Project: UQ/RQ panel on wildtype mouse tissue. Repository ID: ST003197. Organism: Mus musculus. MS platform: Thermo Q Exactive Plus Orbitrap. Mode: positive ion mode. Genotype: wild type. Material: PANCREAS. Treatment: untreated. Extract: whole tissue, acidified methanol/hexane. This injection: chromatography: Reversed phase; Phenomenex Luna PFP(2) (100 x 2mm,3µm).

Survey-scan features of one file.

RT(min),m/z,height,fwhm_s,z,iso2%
1.38,861.527,2.1e4,17,-,-
1.38,843.670,1.7e4,15,-,-
1.38,917.515,1.5e4,11,-,-
1.38,704.555,2.3e4,3,-,-
1.38,928.579,1.6e4,1,-,-
1.38,931.522,1.7e4,5,-,-
1.39,821.546,1.6e4,7,-,-
1.39,900.545,1.7e4,7,-,-
1.39,927.508,1.6e4,6,-,-
1.39,764.507,3.6e4,3,-,-
1.39,874.508,2.6e4,4,-,-
1.40,848.534,1.9e4,11,-,-
1.40,857.526,1.6e4,4,-,-
1.40,765.526,2.6e4,2,-,-
1.40,926.523,2.3e4,2,-,-
1.41,854.570,1.6e4,2,-,-
1.41,820.570,3.2e4,9,-,-
1.41,903.570,1.9e4,21,-,-
1.41,672.524,1.8e4,3,-,-
1.41,774.547,3.0e4,1,-,-
1.42,874.517,3.4e4,3,-,-
1.42,757.558,2.7e4,4,-,-
1.42,765.517,2.5e4,2,-,-
1.43,835.601,2.3e4,1,-,-
1.43,856.524,2.2e4,2,-,-
1.43,828.524,2.7e4,3,1,-
1.44,878.567,1.7e4,3,-,-
1.44,704.554,2.1e4,2,-,-
1.44,853.509,2.0e4,1,-,-
1.45,773.594,2.2e4,5,-,-
1.45,826.556,1.5e4,4,-,-
1.45,773.583,1.7e4,2,-,-
1.46,775.551,1.7e4,1,-,-
1.46,890.582,2.3e4,6,-,-
1.46,835.599,2.6e4,1,-,-
1.46,844.608,1.6e4,1,-,-
1.47,828.518,2.6e4,2,-,-
1.47,832.580,2.1e4,5,-,-
1.47,802.533,1.6e4,1,-,-
1.47,764.600,3.2e4,10,-,-
1.47,874.533,2.7e4,2,-,-
1.48,714.535,2.1e4,38,-,-
1.48,757.558,2.7e4,4,-,-
1.48,765.532,2.4e4,7,-,-
1.49,764.508,4.2e4,15,-,-
1.49,774.529,3.4e4,7,-,-
1.49,853.519,1.6e4,8,-,-
1.49,869.509,1.7e4,3,-,-
1.49,773.590,1.7e4,3,-,-
1.50,815.541,2.3e4,12,-,-
1.50,862.536,2.0e4,6,-,-
1.50,844.617,1.7e4,5,-,-
1.50,704.556,2.4e4,3,-,-
1.50,856.524,2.2e4,6,-,-
1.51,882.498,1.8e4,3,-,-
1.51,826.555,1.7e4,2,-,-
1.51,931.525,1.8e4,5,-,-
1.52,842.662,2.6e4,2,-,-
1.52,900.538,1.6e4,2,-,-
1.52,757.548,2.5e4,1,-,-
1.53,708.507,2.7e4,32,-,-
1.53,890.590,2.1e4,1,-,-
1.53,757.563,2.5e4,2,-,-
1.53,722.514,2.3e4,11,-,-
1.53,868.482,2.0e4,1,-,-
1.54,874.515,2.4e4,2,-,-
1.54,759.279,1.6e4,2,-,-
1.54,820.579,2.4e4,1,-,-
1.54,868.499,2.2e4,3,-,-
1.54,798.534,3.4e4,7,-,-
1.54,882.504,1.6e4,2,-,-
1.55,907.607,1.9e4,2,-,-
1.55,832.579,1.9e4,2,-,-
1.55,877.559,1.6e4,3,-,-
1.55,881.586,1.6e4,4,-,-
1.55,704.558,2.4e4,3,-,-
1.56,774.548,3.4e4,5,-,-
1.56,764.600,2.9e4,5,-,-
1.56,890.596,1.9e4,2,-,-
1.56,835.599,2.7e4,2,-,-
1.56,876.559,2.4e4,4,-,-
1.56,835.621,3.2e4,8,-,-
1.56,843.671,1.6e4,5,-,-
1.57,884.518,2.8e4,1,-,-
1.57,815.673,2.2e4,12,-,-
1.57,832.583,2.5e4,5,-,-
1.57,775.548,2.2e4,6,-,-
1.58,842.664,2.6e4,21,-,-
1.58,765.534,1.7e4,1,-,-
1.58,835.622,3.0e4,3,-,-
1.58,765.531,2.6e4,3,-,-
1.58,890.580,1.9e4,3,-,-
1.59,773.593,2.0e4,4,-,-
1.59,820.566,2.6e4,12,-,-
1.59,878.572,1.7e4,7,-,-
1.59,931.518,1.9e4,3,-,-
1.60,708.508,2.2e4,11,-,-
1.60,856.531,1.8e4,2,-,-
1.60,874.528,2.7e4,3,-,-
1.60,861.519,2.2e4,2,-,-
1.60,854.567,1.7e4,11,-,-
1.61,856.508,2.3e4,1,-,-
1.61,773.587,1.7e4,6,-,-
1.61,907.592,1.9e4,17,-,-
1.62,759.203,1.6e4,39,-,-
1.62,775.549,2.3e4,2,-,-
1.63,764.519,3.4e4,2,-,-
1.63,704.558,2.8e4,3,-,-
1.63,890.594,2.3e4,5,-,-
1.63,848.536,2.1e4,2,-,-
1.64,861.530,2.5e4,2,-,-
1.64,616.174,2.9e4,7,-,-
1.64,765.528,2.4e4,4,-,-
1.64,802.547,2.0e4,1,-,-
1.65,861.514,2.4e4,1,-,-
1.65,886.553,2.8e4,17,-,-
1.65,815.544,2.5e4,5,-,-
1.66,846.534,1.6e4,1,-,-
1.67,864.556,2.4e4,16,-,-
1.67,926.515,3.3e4,5,-,-
1.67,764.603,3.1e4,6,-,-
1.67,872.553,1.7e4,2,-,-
1.67,867.522,1.6e4,2,-,-
1.67,862.526,2.9e4,14,-,-
1.67,773.599,1.8e4,2,-,-
1.67,722.519,1.7e4,2,-,-
1.67,744.832,1.5e4,3,-,-
1.68,848.545,2.1e4,2,-,-
1.68,875.517,2.0e4,7,-,-
1.68,869.514,2.0e4,1,-,-
1.68,912.556,1.8e4,16,-,-
1.68,775.547,2.9e4,2,-,-
1.68,854.567,2.6e4,6,-,-
1.68,894.523,2.0e4,5,-,-
1.68,775.049,1.8e4,5,-,-
1.68,867.508,1.5e4,2,-,-
1.68,827.553,4.4e4,7,-,-
1.68,868.496,2.8e4,8,-,-
1.68,844.492,2.4e4,4,-,-
1.69,872.567,2.1e4,3,1,-
1.69,722.514,1.9e4,8,-,-
1.69,844.500,2.4e4,10,-,-
1.69,883.522,1.6e4,7,-,-
1.69,764.520,3.1e4,2,-,-
1.69,832.505,2.1e4,5,-,-
1.69,943.484,1.7e4,11,-,-
1.69,900.541,1.6e4,2,-,-
1.69,744.277,1.6e4,3,-,-
1.70,902.594,2.7e4,3,-,-
1.70,821.544,1.6e4,6,-,-
1.70,850.528,2.5e4,2,-,-
1.70,876.551,3.5e4,26,1,-
1.70,942.491,2.2e4,18,-,-
1.70,896.503,1.6e4,3,-,-
1.70,861.513,3.3e4,5,-,-
1.70,944.483,1.9e4,7,-,-
1.70,834.485,1.7e4,4,-,-
1.71,774.530,3.9e4,13,-,-
1.71,890.578,1.7e4,2,-,-
1.71,824.481,1.6e4,10,-,-
1.71,846.534,1.9e4,2,1,-
1.71,853.538,3.5e4,7,-,-
1.71,872.559,2.1e4,1,-,-
1.71,920.489,1.6e4,3,-,-
1.72,825.477,2.3e4,5,-,-
1.72,853.517,3.7e4,7,-,-
1.72,848.533,2.1e4,3,-,-
1.72,882.503,1.7e4,4,-,-
1.72,765.532,2.3e4,3,-,-
1.72,773.587,1.6e4,3,-,-
1.73,875.513,2.3e4,2,-,-
1.73,872.573,2.7e4,7,-,-
1.73,907.611,2.1e4,1,-,-
1.73,723.500,1.8e4,10,-,-
1.73,926.517,4.2e4,12,-,-
1.73,864.540,2.0e4,2,1,-
1.74,815.676,2.1e4,12,-,-
1.74,907.589,1.6e4,2,-,-
1.74,866.518,2.3e4,2,-,-
1.75,764.599,2.9e4,2,-,-
1.75,775.541,2.8e4,8,-,-
1.75,820.577,2.3e4,2,-,-
1.75,873.566,1.9e4,7,-,-
1.75,868.521,4.1e4,10,-,-
1.75,878.542,1.6e4,2,-,-
1.75,900.543,1.6e4,7,-,-
1.76,843.521,4.5e4,11,-,-
1.76,783.038,2.6e4,6,-,-
1.76,861.522,2.5e4,6,-,-
1.76,869.535,2.4e4,2,-,-
1.76,796.045,1.7e4,9,-,-
1.76,874.490,3.9e4,7,-,-
1.76,768.321,1.9e4,3,-,-
1.77,832.504,2.0e4,4,-,-
1.77,875.507,2.6e4,6,-,-
1.77,927.514,2.3e4,14,-,-
1.77,765.528,2.0e4,1,-,-
1.77,875.494,2.5e4,2,-,-
1.77,803.543,2.2e4,1,-,-
1.77,872.561,2.0e4,1,-,-
